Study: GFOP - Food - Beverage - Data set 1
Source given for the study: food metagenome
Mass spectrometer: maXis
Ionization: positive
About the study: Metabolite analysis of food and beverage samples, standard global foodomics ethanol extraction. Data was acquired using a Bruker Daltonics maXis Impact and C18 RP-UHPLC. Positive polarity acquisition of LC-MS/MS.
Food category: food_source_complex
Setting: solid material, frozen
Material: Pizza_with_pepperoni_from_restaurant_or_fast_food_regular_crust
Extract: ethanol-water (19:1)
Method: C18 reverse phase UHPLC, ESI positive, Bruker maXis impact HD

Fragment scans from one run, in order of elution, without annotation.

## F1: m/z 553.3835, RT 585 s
289.157 1
333.180 2
377.219 3
433.243 1
550.630 10
551.359 1
551.629 7
553.382 100

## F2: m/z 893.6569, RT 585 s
876.413 1
893.655 100

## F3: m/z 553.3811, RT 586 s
333.190 3
377.216 2
550.630 11
551.357 2
551.622 3
553.384 100

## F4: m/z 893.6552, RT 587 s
891.628 4
893.655 100

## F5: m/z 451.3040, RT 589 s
379.280 3
451.303 100

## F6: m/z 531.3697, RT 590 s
333.183 4
401.268 6
473.289 8
505.335 3
531.369 100

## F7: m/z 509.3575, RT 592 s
289.160 3
507.320 4
509.355 100

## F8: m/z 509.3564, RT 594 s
89.059 4
507.318 4
509.357 100

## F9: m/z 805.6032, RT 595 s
125.000 2
184.074 58
185.077 4
283.999 2
621.489 2
803.594 2
805.602 100

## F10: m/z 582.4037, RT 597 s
117.093 2
333.184 2
377.218 2
558.013 2
563.381 2
579.353 5
580.357 4
582.403 100

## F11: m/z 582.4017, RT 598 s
579.352 14
580.363 5
582.404 100

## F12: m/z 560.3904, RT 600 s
289.160 3
333.189 4
557.438 3
560.392 100

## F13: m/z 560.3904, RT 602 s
559.380 5
559.526 4
560.390 100

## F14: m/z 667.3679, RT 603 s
311.071 1
401.106 1
451.309 1
523.324 4
524.329 2
595.346 26
596.349 9
597.357 1
667.367 100

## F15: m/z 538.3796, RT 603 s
282.276 6
289.164 3
299.305 2
354.818 2
381.792 2
505.337 3
535.318 2
536.333 2
536.612 28
538.377 100

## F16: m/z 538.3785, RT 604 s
203.054 2
282.226 3
282.280 9
381.805 8
426.801 2
505.336 3
535.323 4
536.338 3
536.614 34
538.378 100

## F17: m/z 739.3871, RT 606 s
95.085 2
184.072 6
313.276 3
473.126 3
595.346 5
596.356 2
599.505 3
601.519 47
602.523 14
603.525 3
667.366 25
668.376 8
669.370 3
739.388 100

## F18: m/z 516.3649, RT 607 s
86.099 4
184.074 6
505.335 4
514.533 5
516.362 100

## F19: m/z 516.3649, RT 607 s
184.072 5
514.528 6
516.362 100

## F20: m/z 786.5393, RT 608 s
184.073 73
185.077 8
267.266 3
389.254 2
411.310 1
447.295 3
505.336 3
599.503 2
621.408 1
651.539 4
783.580 5
784.575 2
786.540 100

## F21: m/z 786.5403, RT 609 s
124.998 2
184.074 81
185.077 8
186.078 3
599.504 2
651.542 2
783.575 5
784.578 2
786.540 100

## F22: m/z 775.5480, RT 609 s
117.091 32
157.106 19
164.008 19
175.133 23
184.074 100
387.288 50
389.253 29
447.294 32
505.340 29
563.375 24
621.421 26
729.480 43
730.482 25
772.528 27

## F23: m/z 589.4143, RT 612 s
587.547 8
589.413 100

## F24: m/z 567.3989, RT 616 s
281.302 6
282.279 15
283.281 6
299.311 6
310.312 18
311.309 6
565.346 5
567.399 100

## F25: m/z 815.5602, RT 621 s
117.091 1
157.103 1
175.131 2
184.074 9
313.199 1
389.257 2
447.285 2
505.324 1
563.380 1
621.415 2
679.464 1
737.495 1
795.551 1
815.561 100

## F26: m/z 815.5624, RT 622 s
117.092 2
175.134 2
184.074 12
186.127 2
389.245 2
447.299 2
505.334 2
563.376 2
621.419 2
679.468 2
737.522 1
773.493 1
813.539 1
815.562 100

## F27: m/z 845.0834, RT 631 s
175.135 2
184.073 1
186.124 2
244.166 1
389.255 2
447.295 2
505.334 2
563.380 2
621.435 1
679.451 1
737.492 2
843.512 5
843.570 9
845.085 100

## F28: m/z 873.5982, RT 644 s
175.134 1
186.125 2
389.256 2
447.290 2
505.332 2
563.377 2
621.414 2
679.462 2
795.550 2
812.526 2
853.594 2
871.576 2
871.747 2
873.601 100

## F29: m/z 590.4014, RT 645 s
232.117 4
310.295 3
389.248 5
587.553 9
588.548 8
590.400 100

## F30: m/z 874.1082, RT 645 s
117.089 2
186.125 2
389.251 2
447.297 2
505.332 2
563.375 3
621.416 2
679.457 2
737.502 2
812.530 3
813.523 2
853.590 2
872.592 11
874.102 100

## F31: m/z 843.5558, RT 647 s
87.046 2
184.075 2
417.247 2
475.284 2
533.329 3
591.374 3
765.490 2
820.556 2
821.067 2
823.538 2
839.890 2
841.084 3
841.569 3
843.554 100

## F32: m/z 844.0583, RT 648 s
87.047 2
417.243 2
475.279 2
533.327 2
591.371 3
592.369 1
649.419 3
650.428 1
707.454 3
765.497 2
820.545 2
821.049 2
841.570 2
844.059 100

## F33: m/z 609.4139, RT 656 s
264.275 5
563.378 4
563.542 4
607.524 4
609.413 100

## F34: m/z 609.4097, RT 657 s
264.268 6
280.255 3
282.281 4
310.311 6
327.332 3
351.219 4
389.255 3
447.292 3
467.309 2
505.332 3
563.382 4
606.422 3
607.526 6
609.412 100

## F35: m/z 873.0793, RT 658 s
87.046 2
99.082 1
200.121 3
417.237 3
475.293 3
533.334 2
591.374 3
649.431 2
707.465 2
765.504 3
812.510 2
850.076 1
870.592 2
873.079 100

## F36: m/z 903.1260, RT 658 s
117.090 4
157.125 2
175.130 2
184.072 2
186.125 3
447.295 3
505.335 2
563.372 2
621.405 2
622.418 2
679.458 3
737.502 2
901.610 8
903.125 100

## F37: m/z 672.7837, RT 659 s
669.422 16
669.934 13
670.432 7
670.940 5
672.785 100

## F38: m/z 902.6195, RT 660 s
157.107 2
175.133 3
233.173 2
305.979 2
331.217 2
447.298 3
505.332 3
563.376 5
621.414 4
679.468 2
737.500 3
738.511 2
795.544 3
902.623 100

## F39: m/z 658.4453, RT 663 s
658.109 61
658.444 100
658.780 51

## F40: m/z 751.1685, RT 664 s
184.074 11
279.268 12
364.263 10
389.305 71
390.300 10
549.486 11
611.542 11
695.457 9
747.990 15
748.238 22
748.489 28
748.744 17
749.004 10
751.169 100

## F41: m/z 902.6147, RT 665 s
87.044 4
200.122 2
359.200 3
417.245 5
533.332 6
563.375 2
591.370 3
649.417 3
707.462 3
765.487 5
878.605 4
899.121 4
899.629 4
902.606 100

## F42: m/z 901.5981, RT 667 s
87.044 3
115.078 2
359.203 2
417.249 4
475.285 3
533.335 2
591.371 3
592.379 2
649.413 2
765.496 4
823.542 2
881.580 1
899.627 2
901.597 100

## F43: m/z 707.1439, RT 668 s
117.094 4
184.073 16
705.474 4
705.594 6
707.143 100

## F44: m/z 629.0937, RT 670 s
117.089 3
175.131 2
438.284 2
447.294 2
467.313 3
496.325 3
505.334 2
563.380 3
621.425 2
627.385 2
627.422 2
629.093 100

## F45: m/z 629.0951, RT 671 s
313.198 2
331.207 1
380.245 2
389.248 3
409.281 2
438.283 3
447.294 3
505.340 2
554.368 1
563.376 2
585.537 2
621.410 2
627.411 2
629.093 100

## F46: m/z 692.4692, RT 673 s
504.322 6
538.589 5
692.468 100

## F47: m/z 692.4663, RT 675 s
405.251 6
446.285 5
563.396 6
689.714 4
690.408 5
692.465 100

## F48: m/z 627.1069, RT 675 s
380.749 14
389.257 24
438.295 15
447.296 24
496.333 22
505.341 23
542.018 17
563.366 19
623.371 19
624.039 100
624.381 42
625.036 23
625.312 26
625.383 24

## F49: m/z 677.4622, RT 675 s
674.948 6
675.189 18
675.443 13
675.687 10
677.457 100

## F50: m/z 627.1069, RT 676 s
157.103 15
371.247 17
447.293 34
467.304 13
467.816 13
505.334 26
563.382 19
623.031 21
623.389 28
624.032 100
624.386 47
625.034 19
625.304 32
625.390 28

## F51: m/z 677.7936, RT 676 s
505.328 5
674.938 14
675.193 13
675.445 19
675.691 7
675.934 5
677.791 100

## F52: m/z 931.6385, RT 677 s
200.122 3
215.146 2
417.247 2
475.288 2
533.327 2
563.378 2
591.372 2
649.413 2
707.451 2
765.495 3
766.505 2
908.621 2
929.150 2
931.634 100

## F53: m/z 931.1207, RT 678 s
87.046 2
157.121 2
184.075 2
200.120 2
417.249 2
533.331 2
591.380 2
649.412 3
707.452 3
765.504 2
823.540 2
927.281 1
928.640 5
931.121 100

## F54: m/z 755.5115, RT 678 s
184.074 100
185.077 4
389.308 5
751.993 3
755.505 12

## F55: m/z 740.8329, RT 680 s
133.085 6
164.008 7
403.251 5
569.380 5
577.520 5
599.502 13
603.533 4
697.481 5
737.472 6
740.830 100

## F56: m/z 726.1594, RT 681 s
685.435 11
722.480 7
722.729 10
722.973 15
723.479 8
726.151 100

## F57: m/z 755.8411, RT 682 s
184.073 100
185.076 4
389.305 4
755.837 8

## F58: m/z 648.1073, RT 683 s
337.115 3
389.255 3
467.810 3
554.373 3
621.420 3
648.107 100

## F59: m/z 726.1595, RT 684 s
184.071 4
337.267 3
363.289 5
409.268 3
685.431 3
686.457 3
723.225 3
723.471 5
726.156 100

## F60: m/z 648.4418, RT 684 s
380.242 2
389.251 1
438.294 2
447.292 2
467.304 1
496.326 2
496.827 1
525.351 1
563.370 1
621.429 1
645.425 2
648.440 100
